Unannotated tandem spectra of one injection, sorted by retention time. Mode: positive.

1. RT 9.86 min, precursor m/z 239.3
| m/z | rel. int. |
|---|---|
| 81.0 | 9 |
| 108.6 | 9 |
| 132.2 | 12 |
| 150.5 | 7 |
| 162.8 | 100 |
| 170.4 | 13 |
| 192.4 | 24 |
| 193.5 | 5 |
| 209.2 | 7 |
| 210.7 | 7 |
| 212.3 | 5 |
| 224.3 | 10 |

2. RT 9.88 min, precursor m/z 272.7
| m/z | rel. int. |
|---|---|
| 152.4 | 53 |
| 204.1 | 47 |
| 230.8 | 35 |
| 242.9 | 48 |
| 253.9 | 24 |
| 254.6 | 34 |
| 273.1 | 100 |

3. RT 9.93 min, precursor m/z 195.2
| m/z | rel. int. |
|---|---|
| 84.6 | 9 |
| 119.9 | 4 |
| 148.4 | 12 |
| 158.8 | 8 |
| 161.6 | 18 |
| 162.7 | 100 |
| 163.6 | 4 |
| 166.7 | 22 |
| 176.7 | 29 |
| 180.4 | 40 |
| 194.8 | 32 |

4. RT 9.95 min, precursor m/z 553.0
| m/z | rel. int. |
|---|---|
| 210.9 | 23 |
| 211.8 | 11 |
| 226.5 | 4 |
| 243.8 | 75 |
| 245.1 | 11 |
| 266.4 | 4 |
| 307.3 | 19 |
| 308.9 | 3 |
| 309.9 | 5 |
| 324.8 | 35 |
| 325.8 | 22 |
| 341.8 | 6 |
| 342.8 | 27 |
| 343.7 | 18 |
| 406.8 | 9 |
| 436.8 | 6 |
| 439.7 | 24 |
| 489.4 | 18 |
| 506.7 | 6 |
| 521.9 | 3 |
| 536.3 | 16 |
| 553.0 | 100 |

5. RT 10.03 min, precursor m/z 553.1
| m/z | rel. int. |
|---|---|
| 211.1 | 7 |
| 212.0 | 10 |
| 212.9 | 6 |
| 243.8 | 45 |
| 245.0 | 5 |
| 293.7 | 3 |
| 308.0 | 5 |
| 309.0 | 3 |
| 324.7 | 28 |
| 325.8 | 6 |
| 342.8 | 40 |
| 344.1 | 5 |
| 357.8 | 3 |
| 406.8 | 6 |
| 422.0 | 2 |
| 441.0 | 7 |
| 454.4 | 2 |
| 476.9 | 3 |
| 480.9 | 2 |
| 502.1 | 4 |
| 507.8 | 5 |
| 553.0 | 100 |

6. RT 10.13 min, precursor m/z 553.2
| m/z | rel. int. |
|---|---|
| 182.6 | 3 |
| 194.8 | 4 |
| 210.5 | 4 |
| 243.9 | 28 |
| 245.0 | 1 |
| 266.6 | 9 |
| 309.7 | 1 |
| 324.9 | 21 |
| 325.9 | 13 |
| 342.9 | 36 |
| 389.2 | 7 |
| 394.9 | 3 |
| 421.9 | 1 |
| 439.7 | 10 |
| 455.0 | 8 |
| 500.5 | 2 |
| 516.7 | 6 |
| 529.5 | 9 |
| 535.1 | 5 |
| 536.1 | 5 |
| 553.1 | 100 |

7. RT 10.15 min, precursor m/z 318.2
| m/z | rel. int. |
|---|---|
| 225.7 | 21 |
| 236.3 | 14 |
| 243.4 | 15 |
| 244.8 | 17 |
| 263.5 | 24 |
| 272.6 | 52 |
| 282.8 | 12 |
| 285.9 | 85 |
| 286.5 | 100 |
| 288.3 | 4 |
| 298.9 | 31 |
| 300.1 | 23 |
| 302.0 | 32 |
| 303.5 | 8 |
| 308.8 | 43 |
| 309.6 | 67 |

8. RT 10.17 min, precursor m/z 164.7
| m/z | rel. int. |
|---|---|
| 105.1 | 12 |
| 107.7 | 18 |
| 119.6 | 13 |
| 120.7 | 36 |
| 131.4 | 29 |
| 132.5 | 64 |
| 133.7 | 35 |
| 136.3 | 13 |
| 146.8 | 17 |
| 149.5 | 23 |
| 150.6 | 100 |

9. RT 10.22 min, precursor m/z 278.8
| m/z | rel. int. |
|---|---|
| 148.8 | 44 |
| 166.7 | 58 |
| 200.7 | 2 |
| 204.5 | 100 |
| 216.8 | 8 |
| 234.2 | 9 |
| 260.8 | 16 |
| 263.3 | 41 |
| 264.5 | 12 |
| 269.2 | 6 |
| 275.4 | 4 |
| 278.8 | 20 |

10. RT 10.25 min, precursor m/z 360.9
| m/z | rel. int. |
|---|---|
| 201.9 | 7 |
| 222.9 | 7 |
| 244.6 | 4 |
| 270.3 | 2 |
| 296.3 | 7 |
| 314.6 | 2 |
| 316.8 | 13 |
| 332.6 | 100 |
| 334.5 | 3 |
| 360.8 | 11 |

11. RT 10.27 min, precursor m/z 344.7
| m/z | rel. int. |
|---|---|
| 128.8 | 3 |
| 269.4 | 3 |
| 279.8 | 10 |
| 295.0 | 4 |
| 297.8 | 6 |
| 308.8 | 3 |
| 314.5 | 12 |
| 315.7 | 14 |
| 316.5 | 100 |
| 317.6 | 6 |
| 322.5 | 25 |
| 327.0 | 14 |
| 328.7 | 14 |
| 332.9 | 22 |
| 334.3 | 53 |
| 344.9 | 53 |

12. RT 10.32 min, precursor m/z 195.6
| m/z | rel. int. |
|---|---|
| 88.7 | 7 |
| 132.5 | 11 |
| 136.5 | 4 |
| 140.0 | 3 |
| 152.7 | 7 |
| 162.6 | 14 |
| 163.6 | 100 |
| 166.7 | 7 |
| 173.4 | 12 |
| 176.7 | 27 |
| 177.7 | 5 |
| 178.9 | 3 |
| 180.2 | 26 |
| 181.3 | 36 |
| 183.6 | 4 |
| 195.6 | 5 |

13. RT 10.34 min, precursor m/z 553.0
| m/z | rel. int. |
|---|---|
| 211.7 | 5 |
| 228.8 | 11 |
| 243.8 | 48 |
| 266.8 | 3 |
| 324.9 | 39 |
| 326.0 | 24 |
| 342.9 | 48 |
| 365.8 | 3 |
| 406.9 | 11 |
| 413.7 | 3 |
| 422.8 | 2 |
| 440.1 | 9 |
| 440.9 | 3 |
| 475.8 | 7 |
| 507.4 | 4 |
| 524.9 | 5 |
| 534.0 | 6 |
| 534.9 | 2 |
| 535.9 | 5 |
| 553.0 | 100 |

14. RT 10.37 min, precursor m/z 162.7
| m/z | rel. int. |
|---|---|
| 56.8 | 6 |
| 100.7 | 12 |
| 103.8 | 5 |
| 105.8 | 19 |
| 106.7 | 42 |
| 116.8 | 5 |
| 118.7 | 6 |
| 120.4 | 7 |
| 122.0 | 5 |
| 130.7 | 10 |
| 144.9 | 15 |
| 147.7 | 13 |
| 148.5 | 36 |
| 162.7 | 100 |

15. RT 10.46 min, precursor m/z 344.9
| m/z | rel. int. |
|---|---|
| 218.4 | 7 |
| 252.7 | 13 |
| 264.7 | 13 |
| 278.9 | 30 |
| 294.9 | 12 |
| 299.8 | 44 |
| 303.9 | 21 |
| 314.4 | 17 |
| 316.4 | 100 |
| 318.0 | 19 |
| 323.5 | 46 |
| 325.0 | 14 |
| 327.6 | 56 |
| 334.0 | 43 |
| 335.2 | 21 |
| 344.7 | 89 |

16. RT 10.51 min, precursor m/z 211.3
| m/z | rel. int. |
|---|---|
| 96.8 | 2 |
| 147.7 | 4 |
| 148.8 | 100 |
| 160.3 | 8 |
| 164.8 | 8 |
| 166.7 | 22 |
| 178.6 | 8 |
| 192.8 | 23 |
| 194.9 | 3 |

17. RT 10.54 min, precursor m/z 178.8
| m/z | rel. int. |
|---|---|
| 90.6 | 12 |
| 104.9 | 94 |
| 118.6 | 15 |
| 132.4 | 5 |
| 135.5 | 13 |
| 145.9 | 29 |
| 146.5 | 9 |
| 149.5 | 10 |
| 150.7 | 11 |
| 152.4 | 2 |
| 160.0 | 7 |
| 160.8 | 37 |
| 164.7 | 76 |
| 178.8 | 100 |

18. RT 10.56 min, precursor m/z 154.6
| m/z | rel. int. |
|---|---|
| 92.8 | 14 |
| 94.7 | 53 |
| 96.2 | 15 |
| 108.0 | 43 |
| 108.8 | 16 |
| 112.7 | 37 |
| 118.6 | 10 |
| 122.8 | 44 |
| 126.3 | 55 |
| 127.4 | 22 |
| 135.9 | 57 |
| 136.8 | 100 |
| 139.0 | 17 |
| 140.2 | 49 |
| 140.9 | 5 |

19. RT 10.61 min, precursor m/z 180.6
| m/z | rel. int. |
|---|---|
| 93.0 | 5 |
| 104.7 | 11 |
| 106.0 | 9 |
| 119.6 | 15 |
| 122.6 | 4 |
| 133.6 | 8 |
| 147.7 | 15 |
| 148.6 | 53 |
| 152.5 | 11 |
| 162.7 | 100 |
| 166.3 | 8 |
| 181.0 | 86 |

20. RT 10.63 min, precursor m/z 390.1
| m/z | rel. int. |
|---|---|
| 129.8 | 41 |
| 210.8 | 42 |
| 243.3 | 49 |
| 244.5 | 87 |
| 273.5 | 49 |
| 302.9 | 50 |
| 315.9 | 17 |
| 345.5 | 27 |
| 358.6 | 11 |
| 361.2 | 100 |
| 375.8 | 52 |
| 376.6 | 14 |

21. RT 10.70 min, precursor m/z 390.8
| m/z | rel. int. |
|---|---|
| 112.3 | 2 |
| 148.8 | 100 |
| 166.7 | 41 |
| 244.1 | 2 |
| 260.1 | 16 |
| 278.6 | 69 |
| 380.3 | 3 |

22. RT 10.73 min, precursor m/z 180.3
| m/z | rel. int. |
|---|---|
| 104.9 | 11 |
| 122.7 | 8 |
| 133.5 | 12 |
| 134.9 | 7 |
| 147.7 | 3 |
| 149.4 | 4 |
| 150.3 | 13 |
| 152.6 | 2 |
| 162.5 | 100 |

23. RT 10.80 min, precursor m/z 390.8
| m/z | rel. int. |
|---|---|
| 112.2 | 4 |
| 148.9 | 100 |
| 165.9 | 2 |
| 166.7 | 46 |
| 243.8 | 3 |
| 244.9 | 5 |
| 259.8 | 13 |
| 260.5 | 15 |
| 278.0 | 7 |
| 278.6 | 92 |
| 390.7 | 3 |

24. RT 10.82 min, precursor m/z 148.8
| m/z | rel. int. |
|---|---|
| 104.8 | 9 |
| 111.8 | 3 |
| 115.6 | 20 |
| 116.6 | 100 |
| 120.8 | 11 |
| 129.7 | 11 |
| 130.7 | 5 |
| 134.0 | 24 |
| 134.6 | 34 |
| 138.6 | 2 |
| 148.8 | 36 |

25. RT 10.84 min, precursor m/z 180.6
| m/z | rel. int. |
|---|---|
| 104.7 | 25 |
| 116.3 | 23 |
| 120.9 | 23 |
| 122.8 | 27 |
| 124.7 | 11 |
| 134.9 | 24 |
| 144.4 | 17 |
| 146.3 | 8 |
| 148.4 | 57 |
| 149.8 | 5 |
| 152.1 | 8 |
| 152.8 | 25 |
| 162.1 | 23 |
| 162.8 | 100 |
| 165.4 | 26 |
| 166.5 | 9 |

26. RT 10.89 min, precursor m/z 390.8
| m/z | rel. int. |
|---|---|
| 112.6 | 3 |
| 130.0 | 2 |
| 148.8 | 100 |
| 166.1 | 4 |
| 166.7 | 43 |
| 260.4 | 12 |
| 278.0 | 9 |
| 278.7 | 49 |
| 294.4 | 2 |
| 391.1 | 5 |

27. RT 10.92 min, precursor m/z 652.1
| m/z | rel. int. |
|---|---|
| 243.5 | 3 |
| 296.0 | 13 |
| 310.7 | 3 |
| 313.9 | 62 |
| 418.8 | 4 |
| 426.9 | 25 |
| 599.3 | 3 |
| 617.1 | 32 |
| 634.2 | 100 |
| 635.0 | 34 |
| 652.4 | 11 |

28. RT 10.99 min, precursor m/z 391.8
| m/z | rel. int. |
|---|---|
| 112.4 | 3 |
| 148.2 | 5 |
| 148.9 | 100 |
| 149.7 | 2 |
| 166.0 | 3 |
| 166.7 | 43 |
| 167.7 | 2 |
| 244.8 | 4 |
| 258.9 | 4 |
| 259.7 | 4 |
| 260.4 | 37 |
| 277.8 | 4 |
| 278.6 | 94 |
| 279.6 | 4 |
| 372.6 | 2 |

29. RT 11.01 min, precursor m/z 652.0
| m/z | rel. int. |
|---|---|
| 216.8 | 3 |
| 267.6 | 3 |
| 313.3 | 2 |
| 313.9 | 64 |
| 320.9 | 6 |
| 321.7 | 5 |
| 339.2 | 4 |
| 390.8 | 3 |
| 418.9 | 5 |
| 426.3 | 11 |
| 427.1 | 21 |
| 487.7 | 7 |
| 523.7 | 2 |
| 617.2 | 22 |
| 634.2 | 100 |
| 635.1 | 20 |

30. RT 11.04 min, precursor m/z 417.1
| m/z | rel. int. |
|---|---|
| 156.8 | 3 |
| 172.8 | 3 |
| 262.8 | 18 |
| 274.1 | 4 |
| 277.7 | 3 |
| 301.8 | 100 |
| 304.3 | 3 |
| 342.9 | 17 |
| 388.2 | 7 |
| 398.4 | 11 |
| 406.6 | 4 |
| 416.9 | 5 |

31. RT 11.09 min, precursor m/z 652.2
| m/z | rel. int. |
|---|---|
| 210.4 | 2 |
| 251.8 | 4 |
| 296.0 | 4 |
| 313.9 | 57 |
| 338.9 | 3 |
| 418.5 | 5 |
| 426.9 | 27 |
| 487.1 | 2 |
| 488.0 | 6 |
| 571.9 | 4 |
| 589.0 | 3 |
| 591.3 | 4 |
| 617.1 | 26 |
| 634.2 | 100 |
| 635.1 | 35 |
| 652.2 | 15 |

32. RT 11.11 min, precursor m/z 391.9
| m/z | rel. int. |
|---|---|
| 112.5 | 5 |
| 148.9 | 100 |
| 149.9 | 4 |
| 166.6 | 41 |
| 244.8 | 7 |
| 259.3 | 5 |
| 260.3 | 37 |
| 261.4 | 4 |
| 278.6 | 93 |
| 279.4 | 3 |
| 391.8 | 3 |

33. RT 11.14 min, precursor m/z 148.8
| m/z | rel. int. |
|---|---|
| 66.4 | 9 |
| 101.7 | 5 |
| 104.9 | 6 |
| 106.8 | 3 |
| 115.0 | 17 |
| 115.9 | 6 |
| 116.5 | 88 |
| 120.1 | 12 |
| 120.8 | 18 |
| 125.0 | 5 |
| 129.8 | 4 |
| 130.8 | 24 |
| 134.4 | 100 |
| 135.6 | 11 |
| 148.9 | 92 |

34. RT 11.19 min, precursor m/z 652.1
| m/z | rel. int. |
|---|---|
| 216.8 | 4 |
| 295.8 | 3 |
| 313.4 | 7 |
| 314.0 | 42 |
| 321.5 | 8 |
| 339.0 | 5 |
| 418.9 | 8 |
| 426.0 | 4 |
| 426.9 | 46 |
| 469.9 | 3 |
| 515.7 | 3 |
| 599.2 | 4 |
| 605.8 | 5 |
| 617.1 | 47 |
| 634.2 | 100 |
| 635.0 | 40 |
| 652.1 | 12 |

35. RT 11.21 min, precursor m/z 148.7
| m/z | rel. int. |
|---|---|
| 72.5 | 5 |
| 102.4 | 4 |
| 116.5 | 100 |
| 120.5 | 9 |
| 130.0 | 19 |
| 133.4 | 3 |
| 134.4 | 86 |
| 138.7 | 7 |
| 148.8 | 33 |

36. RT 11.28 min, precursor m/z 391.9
| m/z | rel. int. |
|---|---|
| 112.6 | 3 |
| 148.9 | 100 |
| 149.8 | 4 |
| 166.6 | 44 |
| 244.8 | 6 |
| 260.2 | 21 |
| 261.3 | 3 |
| 278.6 | 80 |
| 279.7 | 6 |
| 381.8 | 5 |

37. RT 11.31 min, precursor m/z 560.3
| m/z | rel. int. |
|---|---|
| 216.8 | 4 |
| 244.8 | 19 |
| 245.9 | 5 |
| 315.7 | 28 |
| 373.9 | 3 |
| 375.0 | 4 |
| 391.2 | 7 |
| 391.9 | 100 |
| 393.0 | 18 |
| 469.8 | 3 |
| 488.4 | 3 |
| 527.1 | 4 |
| 541.6 | 8 |
| 558.7 | 5 |
| 560.0 | 56 |
| 560.6 | 3 |

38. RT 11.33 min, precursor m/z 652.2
| m/z | rel. int. |
|---|---|
| 295.7 | 4 |
| 313.9 | 43 |
| 418.7 | 12 |
| 427.1 | 16 |
| 487.8 | 9 |
| 617.0 | 36 |
| 634.2 | 100 |
| 635.1 | 27 |
| 652.2 | 14 |

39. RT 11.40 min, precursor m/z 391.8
| m/z | rel. int. |
|---|---|
| 112.6 | 6 |
| 148.9 | 70 |
| 149.8 | 2 |
| 166.6 | 41 |
| 167.7 | 3 |
| 244.8 | 6 |
| 259.6 | 9 |
| 260.4 | 32 |
| 277.7 | 2 |
| 278.6 | 100 |
| 279.7 | 3 |
| 373.1 | 2 |
| 392.0 | 3 |

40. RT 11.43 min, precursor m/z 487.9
| m/z | rel. int. |
|---|---|
| 146.8 | 29 |
| 195.0 | 6 |
| 217.1 | 6 |
| 243.8 | 100 |
| 244.7 | 52 |
| 301.5 | 5 |
| 341.0 | 84 |
| 342.1 | 5 |
| 455.8 | 8 |
| 469.9 | 7 |
| 487.9 | 94 |

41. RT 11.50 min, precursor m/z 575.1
| m/z | rel. int. |
|---|---|
| 216.7 | 3 |
| 244.8 | 2 |
| 313.0 | 2 |
| 313.9 | 3 |
| 320.2 | 2 |
| 326.1 | 1 |
| 330.9 | 29 |
| 341.9 | 1 |
| 359.7 | 1 |
| 427.9 | 9 |
| 429.0 | 5 |
| 463.1 | 6 |
| 467.2 | 4 |
| 470.0 | 15 |
| 502.8 | 2 |
| 538.0 | 2 |
| 545.8 | 1 |
| 556.9 | 6 |
| 558.2 | 3 |
| 559.1 | 3 |
| 566.0 | 2 |
| 575.2 | 100 |

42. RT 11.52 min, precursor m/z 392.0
| m/z | rel. int. |
|---|---|
| 112.9 | 3 |
| 147.7 | 2 |
| 148.9 | 99 |
| 150.0 | 5 |
| 166.6 | 35 |
| 244.9 | 10 |
| 257.4 | 2 |
| 258.7 | 4 |
| 259.6 | 5 |
| 260.4 | 39 |
| 261.4 | 3 |
| 277.5 | 2 |
| 278.6 | 100 |
| 279.6 | 6 |
| 369.1 | 2 |
| 373.1 | 3 |

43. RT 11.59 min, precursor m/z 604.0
| m/z | rel. int. |
|---|---|
| 226.8 | 3 |
| 325.9 | 2 |
| 359.9 | 11 |
| 460.9 | 4 |
| 488.9 | 100 |
| 604.1 | 25 |

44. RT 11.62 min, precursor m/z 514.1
| m/z | rel. int. |
|---|---|
| 196.6 | 7 |
| 253.5 | 2 |
| 283.9 | 6 |
| 301.7 | 4 |
| 317.7 | 3 |
| 354.8 | 3 |
| 355.7 | 2 |
| 382.9 | 75 |
| 383.7 | 7 |
| 400.9 | 7 |
| 414.9 | 39 |
| 467.9 | 2 |
| 491.5 | 4 |
| 495.9 | 10 |
| 514.0 | 100 |

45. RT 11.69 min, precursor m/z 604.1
| m/z | rel. int. |
|---|---|
| 228.8 | 3 |
| 260.7 | 3 |
| 359.7 | 12 |
| 440.9 | 2 |
| 460.9 | 8 |
| 488.4 | 3 |
| 489.0 | 100 |
| 604.0 | 45 |

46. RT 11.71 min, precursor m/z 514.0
| m/z | rel. int. |
|---|---|
| 186.7 | 4 |
| 196.6 | 1 |
| 253.7 | 4 |
| 260.3 | 2 |
| 283.8 | 6 |
| 311.9 | 2 |
| 317.6 | 2 |
| 382.9 | 57 |
| 397.1 | 2 |
| 399.1 | 1 |
| 401.0 | 5 |
| 414.9 | 32 |
| 416.9 | 1 |
| 439.5 | 3 |
| 450.0 | 2 |
| 485.9 | 2 |
| 487.0 | 1 |
| 495.9 | 6 |
| 496.7 | 2 |
| 505.7 | 1 |
| 514.0 | 100 |

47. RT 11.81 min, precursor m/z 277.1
| m/z | rel. int. |
|---|---|
| 83.7 | 2 |
| 85.5 | 5 |
| 100.3 | 3 |
| 101.6 | 4 |
| 128.5 | 3 |
| 129.1 | 3 |
| 129.8 | 12 |
| 146.8 | 6 |
| 150.7 | 3 |
| 189.9 | 6 |
| 203.6 | 5 |
| 212.4 | 7 |
| 226.0 | 4 |
| 226.8 | 4 |
| 244.0 | 32 |
| 244.7 | 4 |
| 253.9 | 61 |
| 254.6 | 6 |
| 258.8 | 7 |
| 267.1 | 4 |
| 268.1 | 100 |
| 268.9 | 10 |

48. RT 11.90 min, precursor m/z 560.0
| m/z | rel. int. |
|---|---|
| 216.9 | 3 |
| 244.9 | 47 |
| 315.8 | 27 |
| 372.7 | 2 |
| 391.9 | 100 |
| 413.0 | 6 |
| 445.1 | 3 |
| 461.1 | 2 |
| 488.9 | 5 |
| 514.5 | 3 |
| 541.4 | 4 |
| 542.1 | 12 |
| 549.9 | 2 |
| 560.1 | 18 |

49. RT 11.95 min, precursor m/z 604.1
| m/z | rel. int. |
|---|---|
| 228.8 | 2 |
| 244.8 | 3 |
| 260.7 | 3 |
| 325.7 | 2 |
| 359.8 | 10 |
| 441.1 | 4 |
| 461.0 | 5 |
| 489.0 | 100 |
| 586.1 | 3 |
| 604.0 | 52 |

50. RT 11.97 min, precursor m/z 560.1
| m/z | rel. int. |
|---|---|
| 216.8 | 2 |
| 244.8 | 26 |
| 315.9 | 27 |
| 384.8 | 2 |
| 391.1 | 2 |
| 391.9 | 100 |
| 392.8 | 6 |
| 412.9 | 5 |
| 489.0 | 3 |
| 542.0 | 11 |
| 543.2 | 4 |
| 560.1 | 39 |

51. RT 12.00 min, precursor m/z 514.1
| m/z | rel. int. |
|---|---|
| 130.8 | 2 |
| 186.7 | 2 |
| 196.6 | 4 |
| 197.8 | 3 |
| 284.0 | 2 |
| 327.8 | 4 |
| 354.7 | 2 |
| 379.6 | 2 |
| 382.2 | 2 |
| 382.9 | 76 |
| 384.1 | 6 |
| 414.9 | 26 |
| 415.9 | 7 |
| 424.5 | 2 |
| 426.9 | 2 |
| 458.5 | 5 |
| 484.2 | 3 |
| 484.8 | 3 |
| 492.6 | 5 |
| 495.9 | 13 |
| 496.9 | 2 |
| 514.0 | 100 |

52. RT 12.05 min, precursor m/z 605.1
| m/z | rel. int. |
|---|---|
| 208.9 | 3 |
| 214.8 | 2 |
| 360.1 | 7 |
| 360.9 | 7 |
| 377.0 | 3 |
| 461.8 | 4 |
| 489.0 | 62 |
| 490.0 | 100 |
| 583.0 | 3 |
| 586.1 | 3 |
| 603.3 | 7 |
| 605.0 | 47 |

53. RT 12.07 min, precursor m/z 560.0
| m/z | rel. int. |
|---|---|
| 244.9 | 26 |
| 315.9 | 24 |
| 385.0 | 2 |
| 391.9 | 100 |
| 413.0 | 4 |
| 489.0 | 5 |
| 541.9 | 12 |
| 560.0 | 25 |

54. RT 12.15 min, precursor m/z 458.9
| m/z | rel. int. |
|---|---|
| 168.7 | 5 |
| 196.1 | 4 |
| 196.8 | 26 |
| 233.4 | 2 |
| 262.8 | 26 |
| 293.8 | 2 |
| 359.9 | 100 |
| 378.5 | 4 |
| 440.9 | 2 |
| 459.0 | 12 |

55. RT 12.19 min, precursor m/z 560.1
| m/z | rel. int. |
|---|---|
| 244.9 | 23 |
| 315.1 | 2 |
| 315.9 | 25 |
| 391.9 | 100 |
| 412.9 | 4 |
| 488.9 | 3 |
| 541.9 | 10 |
| 560.1 | 29 |

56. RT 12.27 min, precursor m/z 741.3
| m/z | rel. int. |
|---|---|
| 364.9 | 1 |
| 484.0 | 2 |
| 496.9 | 3 |
| 512.0 | 24 |
| 577.0 | 1 |
| 594.1 | 2 |
| 609.2 | 2 |
| 626.2 | 1 |
| 627.2 | 1 |
| 706.1 | 1 |
| 723.1 | 3 |
| 724.2 | 22 |
| 741.2 | 100 |

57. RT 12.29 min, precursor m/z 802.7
| m/z | rel. int. |
|---|---|
| 483.8 | 22 |
| 487.3 | 53 |
| 541.8 | 33 |
| 558.2 | 55 |
| 559.0 | 27 |
| 562.9 | 18 |
| 591.3 | 23 |
| 619.9 | 43 |
| 626.5 | 43 |
| 645.4 | 51 |
| 651.0 | 38 |
| 671.0 | 14 |
| 705.0 | 75 |
| 711.0 | 72 |
| 716.2 | 59 |
| 777.5 | 100 |
| 785.2 | 51 |
| 802.8 | 88 |

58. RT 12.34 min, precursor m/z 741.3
| m/z | rel. int. |
|---|---|
| 229.9 | 2 |
| 364.9 | 1 |
| 440.2 | 1 |
| 467.0 | 1 |
| 483.6 | 1 |
| 484.2 | 3 |
| 497.0 | 4 |
| 512.1 | 26 |
| 594.1 | 2 |
| 609.1 | 1 |
| 626.9 | 1 |
| 705.5 | 1 |
| 723.2 | 3 |
| 724.1 | 27 |
| 741.2 | 100 |

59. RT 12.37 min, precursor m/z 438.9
| m/z | rel. int. |
|---|---|
| 182.7 | 5 |
| 210.7 | 45 |
| 228.8 | 21 |
| 323.9 | 26 |
| 325.9 | 100 |
| 421.0 | 4 |
| 439.1 | 22 |

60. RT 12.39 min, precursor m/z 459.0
| m/z | rel. int. |
|---|---|
| 168.8 | 3 |
| 196.7 | 33 |
| 262.9 | 32 |
| 293.9 | 5 |
| 359.9 | 100 |
| 441.0 | 4 |
| 459.0 | 14 |

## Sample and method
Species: Pseudomonas aeruginosa
MS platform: LCQ Advantage
Preparation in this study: Culture extracts fractionated into seven fractions (A-G), each run in triplicate; LC-MS/MS on an LCQ Advantage ion trap.
This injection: treatment: taurolithocholic acid (TLCA); strain: PA14
Study: Biofilm inhibitor taurolithocholic acid alters colony morphology, specialized metabolism, and virulence of Pseudomonas aeruginosa
